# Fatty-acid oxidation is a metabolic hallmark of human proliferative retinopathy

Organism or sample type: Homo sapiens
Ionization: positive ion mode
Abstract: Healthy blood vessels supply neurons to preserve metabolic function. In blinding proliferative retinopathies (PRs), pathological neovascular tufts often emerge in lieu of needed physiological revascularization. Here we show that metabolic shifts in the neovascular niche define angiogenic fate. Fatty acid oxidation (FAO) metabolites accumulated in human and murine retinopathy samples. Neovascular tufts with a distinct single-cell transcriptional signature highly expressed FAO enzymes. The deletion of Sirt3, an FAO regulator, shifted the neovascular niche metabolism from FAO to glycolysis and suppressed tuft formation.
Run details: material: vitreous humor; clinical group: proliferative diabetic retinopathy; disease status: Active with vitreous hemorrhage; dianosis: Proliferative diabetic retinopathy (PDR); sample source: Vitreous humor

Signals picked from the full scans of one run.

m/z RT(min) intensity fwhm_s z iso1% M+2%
151.050 4.24 1.8e5 14 - - -
210.185 4.24 1.7e5 14 - - -
98.060 4.24 1.2e5 15 - - -
270.218 4.25 6.8e5 14 1 18 -
204.087 4.25 6.8e5 13 1 10 -
169.032 4.25 2.7e5 3 - - -
340.047 4.25 2.4e5 45 - - -
209.061 4.25 1.6e5 13 - - -
179.041 4.25 1.4e5 34 - - -
158.081 4.25 1.2e6 5 1 10 -
124.087 4.26 1.1e6 28 1 7 -
141.041 4.26 9.1e5 10 - - -
170.033 4.27 6.2e5 10 - - -
191.017 4.27 2.6e5 7 - - -
185.030 4.27 2.0e5 13 - - -
132.102 4.27 1.6e5 8 - - -
177.043 4.27 1.5e5 34 - - -
212.999 4.28 2.3e5 6 - - -
210.062 4.29 7.8e5 10 - - -
171.040 4.30 2.5e5 10 - - -
419.975 4.30 1.8e5 31 - - -
248.076 4.30 1.1e5 14 - - -
169.039 4.31 2.5e5 9 - - -
224.988 4.31 1.3e5 10 - - -
169.040 4.31 1.3e5 10 - - -
112.050 4.31 8.2e5 9 - - -
303.195 4.31 4.4e5 15 1 24 -
158.118 4.31 3.4e5 7 - - -
214.084 4.31 1.8e5 9 - - -
298.097 4.31 1.2e5 7 - - -
144.102 4.32 8.3e5 12 1 8 -
286.103 4.32 5.6e5 10 1 13 -
186.076 4.32 3.3e5 18 - - -
678.479 4.32 2.0e5 8 1 38 -
75.055 4.32 1.1e5 7 - - -
110.521 4.33 2.3e5 4 - - -
230.088 4.33 1.6e5 7 - - -
257.190 4.33 1.5e5 14 - - -
99.013 4.33 1.3e5 3 - - -
195.113 4.34 1.4e6 7 1 9 -
153.041 4.34 2.0e5 10 - - -
126.091 4.34 1.8e5 7 - - -
246.954 4.36 1.6e5 13 - - -
110.520 4.36 1.3e5 4 - - -
244.957 4.37 3.0e5 13 - - -
686.541 4.37 2.8e5 6 1 35 -
263.103 4.37 2.6e5 11 - - -
162.112 4.37 1.5e5 18 - - -
138.055 4.38 6.2e5 9 - - -
110.522 4.38 4.1e5 8 - - -
141.110 4.38 2.6e5 39 - - -
133.086 4.38 2.4e5 10 - - -
99.013 4.38 1.8e5 4 - - -
153.062 4.38 1.5e5 3 - - -
120.995 4.38 1.3e5 8 - - -
285.185 4.38 1.2e5 16 - - -
203.931 4.39 6.3e5 13 - - -
205.928 4.39 3.8e5 13 - - -
109.522 4.39 2.0e5 9 - - -
184.933 4.39 1.2e5 13 - - -
408.062 4.39 1.1e5 11 - - -
672.526 4.40 3.2e5 7 1 46 -
112.018 4.40 2.7e5 9 - - -
213.960 4.40 2.2e5 13 - - -
185.965 4.40 2.1e5 12 - - -
312.802 4.40 1.3e5 12 - - -
184.060 4.40 1.2e5 9 - - -
127.039 4.41 1.5e6 14 - - -
130.061 4.41 7.5e5 7 - - -
97.028 4.41 6.6e5 14 - - -
99.044 4.41 3.3e5 14 - - -
168.066 4.41 2.4e5 14 - - -
144.938 4.41 2.4e5 12 - - -
214.084 4.41 1.8e5 4 - - -
154.063 4.41 1.6e5 5 - - -
353.829 4.41 1.4e5 12 - - -
200.143 4.41 1.2e5 3 - - -
87.055 4.41 1.2e5 8 - - -
282.994 4.41 1.1e5 9 - - -
99.080 4.42 4.1e5 34 - - -
109.028 4.42 2.5e5 14 - - -
205.016 4.42 2.2e5 10 - - -
99.014 4.42 1.6e5 4 - - -
162.904 4.42 1.2e5 14 - - -
173.067 4.43 1.0e6 7 - - -
658.510 4.43 2.5e5 8 1 36 -
88.039 4.44 5.5e5 8 - - -
114.066 4.44 1.6e5 4 - - -
234.222 4.44 1.3e5 3 - - -
86.032 4.44 1.2e5 10 - - -
158.045 4.45 1.8e6 8 1 6 -
302.071 4.45 3.2e5 15 - - -
113.034 4.45 2.2e5 8 - - -
644.494 4.45 2.4e5 7 - - -
304.300 4.46 3.3e5 12 1 22 -
116.034 4.46 2.0e5 7 - - -
186.222 4.47 3.9e5 15 - - -
283.129 4.47 1.1e5 9 - - -
376.267 4.48 1.7e5 8 - - -
320.204 4.48 1.4e5 12 - - -
332.331 4.49 6.2e5 14 1 25 -
262.180 4.49 5.7e5 15 1 17 -
550.629 4.49 4.3e5 10 1 42 -
230.248 4.49 2.3e5 10 - - -
298.347 4.49 2.0e5 11 - - -
368.425 4.49 1.7e5 10 - - -
326.378 4.49 1.6e5 12 - - -
360.362 4.49 1.6e5 14 1 31 -
270.316 4.49 1.2e5 10 - - -
522.597 4.49 1.2e5 8 1 47 -
206.190 4.49 1.1e5 3 - - -
198.043 4.51 1.5e6 3 - - -
168.032 4.51 1.2e6 3 - - -
251.047 4.51 5.8e5 2 - - -
271.146 4.51 3.2e5 2 - - -
185.092 4.51 3.1e5 6 - - -
169.061 4.51 2.7e5 7 - - -
226.038 4.51 2.4e5 3 - - -
187.071 4.51 2.0e5 7 - - -
220.081 4.51 1.9e5 8 - - -
246.908 4.51 1.8e5 3 - - -
229.881 4.51 1.6e5 10 - - -
121.072 4.51 1.4e5 5 - - -
227.884 4.51 1.2e5 9 - - -
115.039 4.51 1.2e5 13 - - -
244.911 4.51 1.1e5 5 - - -
145.049 4.52 1.5e6 12 1 6 -
180.087 4.52 1.3e6 3 - - -
219.036 4.52 1.2e6 2 - - -
190.071 4.52 8.4e5 6 - - -
199.083 4.52 5.3e5 5 - - -
162.076 4.52 4.7e5 15 - - -
198.097 4.52 3.6e5 3 - - -
172.060 4.52 3.6e5 6 - - -
163.060 4.52 3.1e5 10 - - -
171.088 4.52 2.3e5 5 - - -
148.060 4.52 1.9e5 9 - - -
245.174 4.52 1.5e5 5 - - -
134.081 4.52 1.5e5 9 - - -
123.080 4.52 1.3e5 16 - - -
154.990 4.52 9.1e5 12 1 5 -
142.061 4.52 7.7e5 6 - - -
271.165 4.52 7.1e5 5 1 14 -
273.169 4.52 6.3e5 4 1 11 -
99.014 4.52 2.6e5 3 - - -
214.084 4.52 2.1e5 9 - - -
274.122 4.52 1.8e5 7 - - -
199.168 4.52 1.7e5 5 - - -
242.126 4.52 1.5e5 5 - - -
311.968 4.52 1.4e5 3 - - -
242.994 4.52 1.2e5 5 - - -
77.039 4.52 1.2e5 6 - - -
246.992 4.52 1.1e5 4 - - -
186.960 4.52 1.1e5 5 - - -
111.020 4.53 6.7e5 15 - - -
109.022 4.53 3.1e5 22 - - -
119.523 4.53 2.5e5 6 - - -
97.514 4.53 2.1e5 11 - - -
161.965 4.53 1.2e5 4 - - -
227.986 4.53 1.1e5 7 - - -
211.016 4.53 1.1e5 4 - - -
131.930 4.54 6.9e5 25 - - -
89.507 4.54 6.0e5 5 - - -
110.522 4.54 3.8e5 12 - - -
232.989 4.54 3.3e5 4 - - -
213.983 4.54 3.1e5 26 - - -
152.933 4.54 2.8e5 4 - - -
178.975 4.54 2.7e5 3 - - -
199.996 4.54 2.7e5 3 - - -
108.015 4.54 2.5e5 4 - - -
99.512 4.54 2.1e5 20 - - -
189.967 4.54 2.1e5 4 - - -
214.094 4.54 2.1e5 4 - - -
168.946 4.54 1.7e5 4 - - -
158.969 4.54 1.6e5 4 - - -
722.505 4.54 1.5e5 6 1 51 -
140.996 4.54 1.4e5 14 - - -
200.994 4.54 1.4e5 3 - - -
170.961 4.54 1.4e5 15 - - -
192.963 4.54 1.1e5 3 - - -
113.964 4.55 1.1e6 6 - - -
150.936 4.55 9.3e5 4 - - -
184.986 4.55 5.5e5 13 - - -
155.985 4.55 3.2e5 4 - - -
133.927 4.55 2.3e5 15 - - -
212.053 4.55 2.2e5 7 - - -
186.981 4.55 1.9e5 9 - - -
143.959 4.55 1.7e5 8 - - -
287.889 4.55 1.5e5 4 - - -
141.983 4.55 1.5e5 14 - - -
116.974 4.55 1.5e5 3 - - -
173.996 4.55 1.3e5 3 - - -
234.986 4.55 1.2e5 4 - - -
98.014 4.56 1.5e5 9 - - -
144.982 4.57 1.5e6 14 - - -
244.002 4.57 2.7e5 4 - - -
99.014 4.57 2.1e5 5 - - -
225.168 4.57 1.8e5 9 - - -
293.147 4.57 1.1e5 5 - - -
214.095 4.58 2.7e5 16 - - -
183.988 4.58 2.3e5 10 - - -
89.507 4.59 4.6e5 6 - - -
141.102 4.59 7.0e5 5 1 7 -
138.995 4.59 6.2e5 12 - - -
159.969 4.59 3.2e5 12 - - -
111.984 4.59 2.8e5 6 - - -
139.963 4.59 1.6e5 12 - - -
101.060 4.59 1.6e5 63 - - -
224.996 4.60 1.0e6 6 - - -
217.107 4.60 6.9e5 22 - - -
183.969 4.60 3.4e5 7 - - -
730.567 4.60 2.3e5 6 1 40 -
181.988 4.60 1.8e5 13 - - -
139.988 4.61 4.2e5 13 - - -
180.990 4.61 3.1e5 12 - - -
77.039 4.61 1.3e5 3 - - -
84.044 4.62 5.2e5 4 - - -
716.552 4.62 3.0e5 6 - - -
245.150 4.62 2.4e5 9 - - -
97.969 4.62 2.0e5 11 - - -
140.107 4.63 1.7e6 2 - - -
215.089 4.63 2.9e5 60 - - -
153.011 4.63 2.2e5 7 - - -
551.211 4.64 6.1e5 5 1 32 -
180.065 4.64 1.4e5 2 - - -
265.124 4.65 4.7e5 8 1 17 78
216.096 4.65 2.1e5 61 - - -
142.004 4.65 2.0e5 45 - - -
216.094 4.65 1.5e5 57 - - -
717.555 4.65 1.2e5 7 - - -
310.176 4.66 1.4e6 8 - - -
303.074 4.66 1.1e6 7 1 17 8
136.076 4.66 8.5e5 5 - - -
159.030 4.66 5.4e5 19 - - -
257.150 4.66 3.9e5 9 - - -
160.023 4.66 3.6e5 71 - - -
288.098 4.66 2.9e5 6 - - -
355.014 4.66 2.7e5 8 - - -
214.085 4.66 2.4e5 3 - - -
265.108 4.66 2.2e5 7 - - -
171.076 4.66 2.1e5 8 - - -
702.536 4.66 1.9e5 7 1 35 -
279.132 4.66 1.6e5 5 - - -
91.054 4.66 1.1e5 7 - - -
71.774 4.66 1.1e5 7 - - -
219.113 4.66 4.0e5 8 1 20 -
248.111 4.66 4.0e5 7 - - -
309.156 4.66 1.3e5 8 - - -
307.026 4.66 1.1e5 7 - - -
140.054 4.67 3.7e5 9 1 19 -
116.071 4.68 1.2e6 6 1 4 -
311.179 4.68 2.2e5 8 - - -
143.107 4.68 1.2e5 15 - - -
284.062 4.68 1.1e5 7 - - -
357.011 4.68 1.1e5 8 - - -
84.044 4.69 7.8e5 5 - - -
266.116 4.69 6.0e5 9 1 9 -
233.063 4.69 3.9e5 12 - - -
275.110 4.69 3.2e5 7 - - -
89.507 4.69 3.1e5 2 - - -
276.016 4.69 1.9e5 8 - - -
270.966 4.69 1.8e5 7 - - -
101.071 4.69 1.4e5 9 - - -
161.096 4.69 1.3e5 26 - - -
111.020 4.70 4.6e5 5 - - -
91.053 4.70 1.3e5 9 - - -
121.040 4.70 1.2e5 9 - - -
224.988 4.70 1.2e5 16 - - -
147.076 4.71 1.4e6 9 - - -
326.111 4.71 2.7e5 6 1 20 -
688.520 4.71 2.3e5 5 1 30 -
217.089 4.71 2.3e5 53 - - -
304.129 4.72 1.2e6 5 1 20 -
155.974 4.72 3.4e5 7 - - -
214.084 4.72 3.3e5 16 - - -
197.001 4.72 2.2e5 7 - - -
167.974 4.72 1.9e5 8 - - -
209.001 4.72 1.3e5 6 - - -
215.087 4.72 1.2e5 55 - - -
182.067 4.72 4.6e5 5 - - -
174.969 4.72 2.6e5 6 - - -
110.522 4.72 1.6e5 2 - - -
234.990 4.72 1.5e5 8 - - -
182.081 4.72 1.2e5 5 - - -
130.065 4.72 1.2e5 5 - - -
77.039 4.73 1.5e5 5 - - -
766.531 4.73 1.5e5 4 1 36 -
331.105 4.73 1.2e5 5 - - -
153.127 4.73 1.2e5 14 - - -
282.120 4.74 1.1e6 6 1 11 -
171.088 4.74 1.7e5 12 - - -
243.134 4.75 8.5e5 10 - - -
199.083 4.75 3.6e5 13 - - -
159.065 4.75 1.4e5 8 - - -
150.020 4.76 1.6e5 8 - - -
77.038 4.77 1.4e5 3 - - -
167.070 4.77 1.1e5 25 - - -
774.593 4.78 1.5e5 5 1 56 -
104.107 4.78 1.2e5 13 - - -
203.047 4.79 1.5e5 14 - - -
214.085 4.79 2.7e5 11 - - -
145.069 4.79 1.7e5 9 - - -
85.028 4.80 1.5e6 10 1 5 -
145.049 4.80 1.3e6 9 - - -
127.039 4.80 9.1e5 10 - - -
87.044 4.80 1.7e5 48 - - -
517.168 4.81 5.9e5 12 1 17 -
255.097 4.81 3.8e5 8 1 14 -
166.084 4.81 2.5e5 12 - - -
114.055 4.81 1.1e5 9 - - -
137.046 4.82 1.8e6 2 - - -
204.087 4.82 3.1e5 12 - - -
114.066 4.82 2.8e5 7 - - -
170.027 4.82 2.8e5 60 - - -
760.578 4.82 2.0e5 5 1 49 -
214.155 4.82 1.7e5 16 - - -
518.160 4.82 1.2e5 11 - - -
84.064 4.82 1.2e5 27 - - -
97.028 4.83 8.7e5 9 - - -
109.028 4.83 3.9e5 9 - - -
221.063 4.83 2.2e5 9 - - -
99.044 4.83 1.6e5 17 - - -
81.033 4.83 1.4e5 6 - - -
77.039 4.83 1.3e5 4 - - -
433.154 4.83 1.1e5 3 - - -
163.060 4.84 7.3e5 12 - - -
275.993 4.84 5.7e5 13 1 11 -
162.076 4.84 5.1e5 10 1 7 -
383.116 4.84 5.1e5 9 1 13 -
391.102 4.84 4.7e5 15 1 15 -
214.095 4.84 2.8e5 8 - - -
313.101 4.84 2.4e5 10 - - -
200.044 4.84 2.2e5 10 - - -
281.030 4.84 1.7e5 11 - - -
390.139 4.84 1.6e5 11 - - -
294.003 4.84 1.2e5 15 - - -
166.991 4.84 1.1e5 10 - - -
395.095 4.84 1.1e5 10 - - -
390.105 4.85 1.4e5 14 - - -
140.068 4.85 1.2e5 9 - - -
302.009 4.85 1.1e5 8 - - -
410.051 4.86 6.9e5 9 1 24 -
365.105 4.86 4.5e5 15 - - -
290.009 4.86 4.1e5 8 - - -
178.991 4.86 1.8e5 10 - - -
317.020 4.86 1.2e5 16 - - -
186.076 4.86 1.1e5 11 - - -
281.113 4.86 1.7e6 7 1 15 -
538.147 4.86 1.0e6 11 1 24 5
283.104 4.86 7.2e5 6 1 13 -
627.535 4.86 5.2e5 4 1 50 -
256.175 4.86 1.7e5 6 - - -
340.132 4.86 1.6e5 12 1 25 -
164.057 4.86 1.2e5 7 - - -
126.055 4.86 1.2e5 10 - - -
223.081 4.86 1.2e5 12 - - -
244.079 4.87 9.2e5 11 - - -
212.074 4.87 4.6e5 42 - - -
165.983 4.87 4.3e5 11 - - -
305.086 4.87 3.8e5 6 - - -
324.080 4.87 2.9e5 8 - - -
195.102 4.87 2.6e5 51 - - -
125.964 4.87 1.8e5 8 - - -
133.086 4.87 1.6e5 10 - - -
302.098 4.87 1.5e5 5 - - -
211.108 4.87 1.4e5 6 - - -
170.056 4.87 1.3e5 6 - - -
464.192 4.87 1.2e5 8 - - -
182.058 4.87 1.2e5 14 - - -
320.019 4.87 1.1e5 7 - - -
239.994 4.88 5.3e5 5 1 11 44
337.004 4.88 1.5e5 5 - - -
112.039 4.88 1.4e5 5 - - -
290.076 4.88 1.2e5 10 - - -
732.546 4.88 1.2e5 6 - - -
123.080 4.88 1.1e5 43 - - -
229.988 4.89 3.5e5 13 - - -
138.043 4.90 1.1e6 5 1 7 -
160.097 4.90 7.5e5 6 - - -
335.006 4.90 3.4e5 5 - - -
215.016 4.90 1.6e5 9 - - -
372.036 4.90 1.4e5 6 - - -
77.039 4.90 1.3e5 3 - - -
245.082 4.90 1.2e5 7 - - -
303.095 4.91 1.1e6 7 1 16 -
79.021 4.91 8.6e5 4 - - -
257.113 4.91 1.7e5 7 - - -
120.065 4.91 1.5e5 10 - - -
467.048 4.91 1.3e5 4 - - -
331.063 4.91 1.2e5 4 - - -
269.088 4.92 1.3e6 5 1 10 7
189.087 4.92 2.0e5 7 - - -
140.034 4.92 1.7e5 6 - - -
112.050 4.92 1.3e5 9 - - -
214.095 4.93 2.6e5 39 - - -
142.086 4.93 2.0e5 7 - - -
122.024 4.93 1.7e5 5 - - -
160.025 4.93 1.6e5 5 - - -
200.054 4.93 1.5e5 6 - - -
221.065 4.93 1.4e5 7 - - -
